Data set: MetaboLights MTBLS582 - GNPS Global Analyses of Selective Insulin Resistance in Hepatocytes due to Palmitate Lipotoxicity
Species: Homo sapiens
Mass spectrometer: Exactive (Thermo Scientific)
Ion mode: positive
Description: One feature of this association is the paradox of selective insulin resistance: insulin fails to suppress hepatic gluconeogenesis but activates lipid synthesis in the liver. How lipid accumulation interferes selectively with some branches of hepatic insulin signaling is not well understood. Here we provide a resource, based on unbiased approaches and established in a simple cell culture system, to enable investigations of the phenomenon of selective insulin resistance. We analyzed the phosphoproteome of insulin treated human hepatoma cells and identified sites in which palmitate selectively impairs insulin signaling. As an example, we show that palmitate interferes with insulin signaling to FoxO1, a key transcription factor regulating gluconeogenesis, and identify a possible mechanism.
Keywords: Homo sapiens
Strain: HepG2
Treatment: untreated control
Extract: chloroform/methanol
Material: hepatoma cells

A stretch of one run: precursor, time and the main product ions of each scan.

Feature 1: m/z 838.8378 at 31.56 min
90.9771 = 13 | 158.9640 = 26 | 226.9512 = 100 | 294.9394 = 7 | 362.9258 = 21 | 430.9121 = 5

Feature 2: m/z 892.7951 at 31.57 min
88.0763 = 100 | 307.3119 = 6 | 308.2911 = 17 | 309.2969 = 12 | 310.3078 = 6 | 325.3206 = 5 | 326.3239 = 3 | 590.5704 = 3 | 592.5849 = 3

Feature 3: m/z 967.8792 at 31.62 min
105.0703 = 37 | 117.0698 = 11 | 122.0965 = 5 | 131.0854 = 15 | 145.1008 = 7 | 159.1166 = 2 | 355.2988 = 11 | 367.2982 = 5 | 384.3256 = 100 | 386.3413 = 65 | 401.3523 = 47 | 403.3668 = 15 | 665.5978 = 8 | 667.6117 = 3

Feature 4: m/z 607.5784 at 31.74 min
265.2520 = 3 | 307.3106 = 30 | 308.2945 = 100 | 309.3257 = 3 | 310.3098 = 12 | 323.3045 = 3 | 324.2881 = 9 | 325.3214 = 29 | 327.3357 = 4 | 589.5624 = 5

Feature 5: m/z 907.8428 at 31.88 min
81.0706 = 3 | 95.0860 = 3 | 226.9520 = 4 | 307.3105 = 40 | 308.2946 = 100 | 325.3210 = 42 | 589.5660 = 32 | 603.5289 = 2 | 624.5027 = 3 | 625.5146 = 4

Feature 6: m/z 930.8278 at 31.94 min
95.0863 = 1 | 100.1128 = 4 | 629.5588 = 23 | 630.5618 = 52 | 930.8295 = 100

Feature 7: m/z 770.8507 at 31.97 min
90.9772 = 20 | 158.9640 = 35 | 226.9513 = 100 | 294.9397 = 3 | 362.9258 = 11

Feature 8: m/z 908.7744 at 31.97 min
95.0860 = 7 | 109.1014 = 4 | 135.1169 = 5 | 247.2416 = 5 | 265.2524 = 14 | 307.3107 = 45 | 308.2917 = 100 | 309.2978 = 63 | 325.3208 = 46 | 326.3243 = 32 | 589.5660 = 14 | 590.5694 = 30 | 626.5201 = 5 | 908.7722 = 54

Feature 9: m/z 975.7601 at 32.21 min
81.0706 = 2 | 88.0763 = 6 | 90.0920 = 3 | 90.9771 = 3 | 95.0860 = 3 | 109.1015 = 3 | 226.9525 = 10 | 603.5370 = 13 | 625.5159 = 20 | 907.7710 = 100

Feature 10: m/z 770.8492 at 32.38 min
90.9772 = 24 | 158.9640 = 38 | 226.9513 = 100 | 294.9386 = 4 | 362.9261 = 12

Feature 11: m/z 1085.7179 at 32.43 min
90.9772 = 100 | 158.9640 = 71 | 200.9518 = 3 | 226.9512 = 21 | 881.7552 = 5

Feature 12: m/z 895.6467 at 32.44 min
88.9373 = 3 | 116.9683 = 75 | 134.9784 = 2 | 152.9890 = 7 | 195.0360 = 100 | 384.3248 = 9 | 401.3530 = 5 | 591.5341 = 4 | 613.5184 = 4

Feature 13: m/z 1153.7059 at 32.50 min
90.9772 = 93 | 139.1348 = 3 | 152.8239 = 3 | 158.9640 = 99 | 226.9515 = 100 | 306.7819 = 4 | 336.9226 = 4 | 373.2565 = 3 | 544.3147 = 4 | 625.0929 = 3 | 639.7285 = 3 | 881.5865 = 5 | 881.7477 = 28

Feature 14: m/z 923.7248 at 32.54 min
83.0860 = 4 | 88.0762 = 5 | 90.0919 = 4 | 97.1015 = 4 | 109.1015 = 4 | 226.9509 = 8 | 265.2508 = 3 | 308.2941 = 2 | 551.5019 = 7 | 573.4849 = 9 | 577.5190 = 10 | 599.5008 = 16 | 605.5470 = 5 | 855.7407 = 100

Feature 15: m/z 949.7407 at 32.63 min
88.0761 = 5 | 90.0920 = 4 | 95.0859 = 4 | 97.1017 = 2 | 100.1123 = 2 | 577.5178 = 11 | 599.4991 = 16 | 625.5131 = 7 | 881.7563 = 100

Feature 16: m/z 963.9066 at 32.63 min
100.1126 = 35 | 117.1392 = 5 | 364.3574 = 22 | 381.3835 = 100 | 645.6285 = 79 | 662.5376 = 2 | 663.5418 = 4 | 895.7819 = 2

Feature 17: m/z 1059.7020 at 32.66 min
86.9105 = 2 | 90.9772 = 100 | 149.9666 = 2 | 158.9640 = 77 | 191.0272 = 2 | 226.9510 = 30 | 243.9409 = 5 | 247.9692 = 2 | 339.3475 = 2 | 362.9241 = 3 | 379.9956 = 2 | 406.4591 = 2 | 424.7165 = 2 | 855.7479 = 4

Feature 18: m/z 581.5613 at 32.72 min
281.2949 = 27 | 282.2788 = 100 | 299.3055 = 29 | 307.3103 = 26 | 308.2945 = 99 | 325.3209 = 27 | 563.5478 = 12

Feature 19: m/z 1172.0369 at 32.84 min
111.1228 = 2 | 226.9513 = 2 | 244.9296 = 2 | 365.3027 = 20 | 551.5043 = 8 | 573.4840 = 16 | 768.1270 = 2 | 829.7253 = 100 | 862.6854 = 3

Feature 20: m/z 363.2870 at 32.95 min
90.9772 = 100 | 158.9640 = 45 | 226.9511 = 5 | 363.2869 = 29

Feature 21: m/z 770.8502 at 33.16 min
90.9772 = 22 | 158.9641 = 33 | 226.9514 = 100 | 294.9401 = 3 | 362.9265 = 11 | 369.3514 = 5

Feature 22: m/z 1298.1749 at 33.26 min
78.8903 = 4 | 86.0753 = 5 | 92.1108 = 6 | 115.9573 = 4 | 177.0631 = 5 | 305.2449 = 74 | 306.2479 = 10 | 510.2285 = 5 | 673.5876 = 100 | 674.5936 = 88 | 708.5518 = 5 | 1100.6938 = 6 | 1100.9431 = 6 | 1197.5582 = 7

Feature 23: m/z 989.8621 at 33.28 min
143.8538 = 2 | 394.7180 = 2 | 617.2545 = 2 | 689.5935 = 39 | 705.5900 = 47 | 910.5473 = 2 | 989.8599 = 100

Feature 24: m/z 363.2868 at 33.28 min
90.9772 = 100 | 158.9640 = 45 | 226.9509 = 5 | 321.2404 = 2 | 363.2865 = 29

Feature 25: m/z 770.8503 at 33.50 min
90.9772 = 23 | 158.9640 = 36 | 226.9514 = 100 | 362.9255 = 12

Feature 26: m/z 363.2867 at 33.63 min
90.9772 = 100 | 158.9640 = 46 | 226.9513 = 4 | 363.2867 = 28

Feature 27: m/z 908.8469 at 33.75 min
90.9772 = 3 | 92.1049 = 3 | 226.9514 = 2 | 307.3109 = 46 | 308.2918 = 100 | 309.2979 = 62 | 325.3213 = 47 | 326.3247 = 27 | 589.5670 = 13 | 590.5692 = 34

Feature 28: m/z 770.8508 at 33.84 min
90.9772 = 22 | 158.9640 = 34 | 226.9513 = 100 | 294.9390 = 3 | 362.9253 = 13

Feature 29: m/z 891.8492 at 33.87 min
92.1047 = 3 | 307.3106 = 41 | 308.2945 = 100 | 309.3262 = 13 | 310.3099 = 30 | 325.3209 = 37 | 327.3376 = 11 | 463.7501 = 2 | 589.5689 = 11 | 591.5807 = 9 | 598.4420 = 2

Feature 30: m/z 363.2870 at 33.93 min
90.9772 = 100 | 158.9640 = 45 | 226.9512 = 4 | 321.2395 = 2 | 363.2866 = 33

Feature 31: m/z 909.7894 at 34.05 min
92.1045 = 9 | 95.0863 = 5 | 226.9513 = 11 | 307.3093 = 41 | 308.2907 = 93 | 309.2970 = 87 | 310.3020 = 31 | 325.3211 = 42 | 326.3233 = 45 | 327.3275 = 8 | 590.5679 = 28 | 591.5709 = 29 | 627.5339 = 6 | 909.7839 = 100

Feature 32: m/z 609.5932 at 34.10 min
200.9523 = 3 | 307.3106 = 29 | 308.2945 = 93 | 309.3262 = 27 | 310.3101 = 100 | 325.3209 = 28 | 327.3365 = 27 | 591.5813 = 10

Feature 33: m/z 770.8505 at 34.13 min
90.9772 = 22 | 158.9640 = 38 | 226.9513 = 100 | 294.9382 = 3 | 362.9261 = 13 | 430.9150 = 3

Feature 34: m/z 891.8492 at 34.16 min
92.1106 = 3 | 307.3108 = 39 | 308.2589 = 3 | 308.2945 = 100 | 309.3267 = 14 | 310.3098 = 37 | 325.3209 = 38 | 327.3359 = 11 | 589.5670 = 20 | 591.5809 = 9

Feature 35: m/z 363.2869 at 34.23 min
90.9772 = 100 | 158.9640 = 42 | 226.9510 = 4 | 363.2867 = 33

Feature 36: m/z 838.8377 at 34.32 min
90.9772 = 17 | 158.9640 = 27 | 226.9513 = 100 | 294.9382 = 5 | 362.9261 = 22 | 430.9133 = 8

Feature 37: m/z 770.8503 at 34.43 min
90.9772 = 26 | 158.9640 = 35 | 226.9513 = 100 | 294.9382 = 3 | 362.9256 = 11

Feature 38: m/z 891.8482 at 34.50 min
307.3106 = 41 | 308.2943 = 100 | 309.3264 = 9 | 310.3104 = 30 | 325.3211 = 34 | 327.3374 = 11 | 589.5671 = 12 | 591.5812 = 11

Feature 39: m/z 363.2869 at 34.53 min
90.9772 = 100 | 158.9640 = 46 | 226.9507 = 4 | 321.2396 = 2 | 363.2865 = 34

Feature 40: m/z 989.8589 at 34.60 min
100.1128 = 3 | 226.9510 = 2 | 272.1757 = 2 | 526.2971 = 2 | 653.8103 = 2 | 689.5938 = 33 | 705.5915 = 34 | 718.1487 = 2 | 800.5811 = 2 | 989.8583 = 100

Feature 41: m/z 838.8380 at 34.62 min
90.9772 = 18 | 158.9640 = 28 | 226.9514 = 100 | 294.9370 = 7 | 362.9261 = 24 | 430.9136 = 7

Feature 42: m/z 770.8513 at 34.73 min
90.9772 = 23 | 158.9640 = 33 | 226.9513 = 100 | 294.9388 = 4 | 362.9254 = 12 | 430.9105 = 3

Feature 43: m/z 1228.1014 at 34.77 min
158.9636 = 7 | 168.8841 = 6 | 226.9511 = 7 | 322.2820 = 5 | 365.3018 = 12 | 579.5354 = 10 | 601.5127 = 6 | 602.5132 = 8 | 610.0430 = 6 | 885.7899 = 45 | 886.7889 = 100 | 1166.6304 = 8

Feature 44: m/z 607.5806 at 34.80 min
81.0707 = 3 | 85.1020 = 3 | 95.0862 = 5 | 97.1018 = 3 | 247.2421 = 2 | 265.2528 = 3 | 307.3106 = 31 | 308.2945 = 100 | 310.3103 = 10 | 323.3058 = 4 | 324.2900 = 9 | 325.3211 = 28 | 327.3374 = 3 | 589.5656 = 6

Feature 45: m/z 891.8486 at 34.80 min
226.9515 = 2 | 307.3107 = 40 | 308.2946 = 100 | 309.3263 = 15 | 310.3105 = 36 | 325.3209 = 43 | 327.3370 = 11 | 571.5458 = 2 | 589.5692 = 16 | 591.5866 = 9

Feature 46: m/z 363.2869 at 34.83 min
90.9772 = 100 | 158.9640 = 41 | 226.9515 = 4 | 321.2405 = 2 | 363.2867 = 32

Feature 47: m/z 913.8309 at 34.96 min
90.9770 = 2 | 158.9642 = 2 | 199.8564 = 2 | 216.9228 = 2 | 226.9516 = 7 | 310.2249 = 2 | 548.7870 = 2 | 611.6001 = 2 | 613.5643 = 27 | 629.5581 = 44 | 913.8293 = 100

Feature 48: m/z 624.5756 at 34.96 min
80.9484 = 28 | 90.9772 = 46 | 158.9638 = 53 | 216.9226 = 72 | 226.9511 = 100 | 307.3107 = 31 | 308.2922 = 98 | 309.2979 = 65 | 323.3048 = 29 | 324.2899 = 35 | 325.2898 = 48 | 325.3282 = 25 | 326.3246 = 22 | 606.5609 = 20

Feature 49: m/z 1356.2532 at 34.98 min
135.1164 = 4 | 317.6846 = 4 | 321.2765 = 68 | 369.3495 = 19 | 689.6208 = 100

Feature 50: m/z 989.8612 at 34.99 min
83.9664 = 2 | 95.0860 = 2 | 226.9516 = 4 | 379.7570 = 2 | 517.5121 = 3 | 689.5934 = 37 | 690.6351 = 4 | 705.5911 = 47 | 989.8598 = 100

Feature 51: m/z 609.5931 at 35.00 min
200.9520 = 3 | 307.3104 = 28 | 308.2945 = 100 | 309.3262 = 30 | 310.3101 = 100 | 325.3210 = 27 | 327.3366 = 25 | 591.5820 = 10

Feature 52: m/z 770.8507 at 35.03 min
90.9771 = 21 | 158.9639 = 35 | 226.9513 = 100 | 294.9376 = 4 | 362.9261 = 13 | 430.9145 = 3

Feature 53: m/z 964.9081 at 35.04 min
90.9772 = 8 | 100.1125 = 44 | 158.9641 = 7 | 216.9225 = 25 | 226.9508 = 62 | 352.8964 = 21 | 362.9291 = 7 | 364.3575 = 19 | 365.3597 = 17 | 381.3840 = 100 | 382.3867 = 71 | 430.9151 = 6 | 645.6296 = 35 | 646.6317 = 84

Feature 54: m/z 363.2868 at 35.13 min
90.9772 = 100 | 158.9640 = 44 | 226.9509 = 4 | 363.2865 = 32

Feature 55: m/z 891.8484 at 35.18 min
307.3110 = 37 | 308.2947 = 100 | 309.3271 = 13 | 310.3100 = 40 | 310.3418 = 3 | 325.3209 = 38 | 327.3348 = 15 | 589.5668 = 17 | 591.5836 = 9

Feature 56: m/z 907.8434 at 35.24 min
158.9638 = 2 | 226.9515 = 7 | 307.3105 = 39 | 308.2945 = 100 | 325.3210 = 42 | 589.5662 = 31

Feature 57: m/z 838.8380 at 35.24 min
90.9771 = 18 | 158.9640 = 25 | 226.9514 = 100 | 294.9381 = 5 | 362.9261 = 22 | 430.9141 = 7

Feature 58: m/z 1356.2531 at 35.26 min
83.0861 = 2 | 95.0861 = 2 | 109.1017 = 3 | 147.1165 = 3 | 161.1322 = 3 | 215.1796 = 2 | 321.2381 = 2 | 321.2764 = 56 | 369.3519 = 12 | 585.4376 = 2 | 689.6203 = 100

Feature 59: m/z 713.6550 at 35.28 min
88.0762 = 4 | 105.0703 = 55 | 117.0704 = 5 | 122.0959 = 5 | 131.0855 = 6 | 286.7868 = 3 | 316.9435 = 3 | 355.3005 = 4 | 384.3260 = 51 | 386.3405 = 18 | 401.3531 = 17 | 412.3579 = 10 | 414.3728 = 100 | 431.3985 = 3

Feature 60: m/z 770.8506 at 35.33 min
90.9772 = 23 | 158.9639 = 35 | 226.9513 = 100 | 294.9392 = 4 | 362.9261 = 12

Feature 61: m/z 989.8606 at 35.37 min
92.1112 = 4 | 146.0766 = 2 | 158.9648 = 3 | 198.9048 = 2 | 200.1414 = 2 | 689.5945 = 40 | 705.5900 = 54 | 762.0103 = 2 | 857.3884 = 2 | 989.8608 = 100

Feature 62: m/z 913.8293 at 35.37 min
90.9771 = 2 | 96.8920 = 2 | 123.9331 = 1 | 158.9645 = 2 | 216.9228 = 3 | 226.9523 = 9 | 441.1923 = 2 | 613.5652 = 32 | 629.5583 = 47 | 646.4840 = 2 | 777.8749 = 2 | 913.8278 = 100

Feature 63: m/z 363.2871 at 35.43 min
90.9773 = 100 | 158.9641 = 44 | 226.9513 = 4 | 321.2406 = 2 | 363.2867 = 31

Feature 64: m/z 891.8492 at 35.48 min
226.9516 = 6 | 307.3110 = 32 | 308.2946 = 100 | 309.3272 = 11 | 310.3105 = 27 | 325.3207 = 36 | 327.3351 = 10 | 589.5683 = 12 | 591.5791 = 9

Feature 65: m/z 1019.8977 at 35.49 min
83.0862 = 4 | 165.1639 = 3 | 327.1672 = 3 | 653.5486 = 4 | 667.9112 = 3 | 715.6587 = 13 | 729.2830 = 4 | 737.6306 = 10 | 958.5380 = 4 | 1019.8948 = 100

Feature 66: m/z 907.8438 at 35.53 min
158.9637 = 2 | 226.9510 = 6 | 307.3105 = 42 | 308.2945 = 100 | 325.3210 = 40 | 571.5555 = 2 | 589.5663 = 31

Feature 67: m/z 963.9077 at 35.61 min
100.1125 = 38 | 117.1388 = 4 | 364.3572 = 23 | 381.3836 = 100 | 645.6287 = 80 | 662.5410 = 7 | 663.5426 = 9

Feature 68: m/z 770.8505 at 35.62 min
90.9772 = 22 | 158.9641 = 31 | 226.9513 = 100 | 294.9394 = 3 | 362.9255 = 11 | 430.9123 = 3

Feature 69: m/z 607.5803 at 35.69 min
81.0707 = 3 | 85.1019 = 4 | 95.0862 = 4 | 97.1017 = 3 | 109.1018 = 3 | 307.3109 = 27 | 308.2946 = 100 | 310.3102 = 11 | 323.3049 = 3 | 324.2893 = 9 | 325.3212 = 29 | 327.3368 = 3 | 589.5682 = 4 | 607.5724 = 4

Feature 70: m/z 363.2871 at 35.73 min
90.9772 = 100 | 158.9641 = 44 | 226.9514 = 5 | 363.2866 = 32

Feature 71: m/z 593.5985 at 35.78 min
309.3263 = 20 | 310.3101 = 100 | 327.3363 = 19

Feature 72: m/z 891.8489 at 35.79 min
90.9772 = 3 | 307.3100 = 35 | 308.2945 = 100 | 309.3264 = 12 | 310.3099 = 30 | 325.3212 = 39 | 327.3363 = 12 | 589.5679 = 19 | 591.5809 = 10

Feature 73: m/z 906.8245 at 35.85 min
90.9772 = 16 | 158.9641 = 23 | 226.9513 = 100 | 294.9394 = 6 | 308.2952 = 6 | 362.9263 = 25 | 430.9149 = 9

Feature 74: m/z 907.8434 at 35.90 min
226.9516 = 6 | 307.3107 = 40 | 308.2946 = 100 | 325.3213 = 39 | 589.5663 = 31

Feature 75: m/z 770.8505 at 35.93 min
90.9772 = 23 | 158.9641 = 34 | 226.9514 = 100 | 294.9384 = 5 | 362.9266 = 12 | 430.9131 = 4

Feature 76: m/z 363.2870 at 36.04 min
90.9772 = 100 | 158.9640 = 45 | 226.9514 = 4 | 321.2390 = 2 | 363.2867 = 34

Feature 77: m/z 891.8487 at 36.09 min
226.9515 = 3 | 307.3107 = 35 | 308.2946 = 100 | 309.3271 = 12 | 310.3102 = 35 | 325.3205 = 38 | 327.3358 = 8 | 589.5630 = 9 | 591.5771 = 9

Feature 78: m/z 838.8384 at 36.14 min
90.9772 = 17 | 158.9640 = 26 | 226.9513 = 100 | 294.9384 = 5 | 362.9264 = 21 | 430.9146 = 7

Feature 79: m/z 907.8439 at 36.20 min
226.9515 = 6 | 307.3106 = 40 | 308.2946 = 100 | 325.3212 = 44 | 589.5666 = 32

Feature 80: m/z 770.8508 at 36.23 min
90.9772 = 22 | 158.9641 = 32 | 226.9514 = 100 | 294.9391 = 3 | 362.9255 = 12 | 430.9126 = 2

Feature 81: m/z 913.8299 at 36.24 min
90.9776 = 2 | 101.9754 = 2 | 158.9649 = 2 | 216.9215 = 4 | 226.9512 = 8 | 291.1441 = 2 | 323.7520 = 2 | 402.7820 = 2 | 613.5629 = 31 | 629.5587 = 53 | 831.9520 = 2 | 853.8646 = 2 | 913.8284 = 100

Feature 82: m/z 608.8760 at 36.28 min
89.0602 = 3 | 200.9521 = 39 | 307.3106 = 33 | 308.2939 = 100 | 309.2967 = 17 | 309.3268 = 23 | 310.3100 = 81 | 311.3147 = 2 | 325.3213 = 29 | 326.3264 = 5 | 327.3366 = 26 | 336.9252 = 3 | 591.5799 = 9

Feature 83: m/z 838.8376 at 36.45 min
90.9772 = 15 | 158.9640 = 28 | 226.9513 = 100 | 294.9378 = 6 | 362.9253 = 21 | 430.9128 = 8

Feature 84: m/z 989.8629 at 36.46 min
107.9034 = 2 | 324.8061 = 2 | 395.0269 = 2 | 476.1669 = 2 | 689.5931 = 37 | 705.5912 = 41 | 989.8588 = 100

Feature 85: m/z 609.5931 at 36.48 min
200.9520 = 2 | 307.3103 = 29 | 308.2945 = 97 | 309.3261 = 30 | 310.3100 = 100 | 325.3208 = 27 | 327.3367 = 25 | 591.5804 = 10

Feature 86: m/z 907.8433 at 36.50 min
226.9513 = 6 | 307.3106 = 42 | 308.2945 = 100 | 325.3211 = 41 | 589.5663 = 31

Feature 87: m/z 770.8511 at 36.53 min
90.9772 = 22 | 158.9641 = 38 | 226.9514 = 100 | 294.9377 = 4 | 362.9251 = 11 | 430.9138 = 3

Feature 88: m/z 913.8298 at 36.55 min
90.9776 = 2 | 197.8019 = 2 | 216.9229 = 2 | 226.9522 = 11 | 231.2830 = 2 | 467.4594 = 2 | 613.5643 = 34 | 629.5572 = 50 | 913.8292 = 100

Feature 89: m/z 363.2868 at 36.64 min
90.9772 = 100 | 158.9640 = 44 | 226.9515 = 5 | 363.2865 = 32

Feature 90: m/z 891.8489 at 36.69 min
92.1054 = 2 | 226.9528 = 2 | 307.3100 = 39 | 308.2586 = 3 | 308.2943 = 100 | 309.3255 = 11 | 310.3105 = 34 | 325.3207 = 36 | 327.3365 = 14 | 589.5668 = 13 | 591.5802 = 8

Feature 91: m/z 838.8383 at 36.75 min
90.9771 = 16 | 158.9639 = 26 | 226.9514 = 100 | 294.9375 = 6 | 362.9258 = 20 | 430.9140 = 10
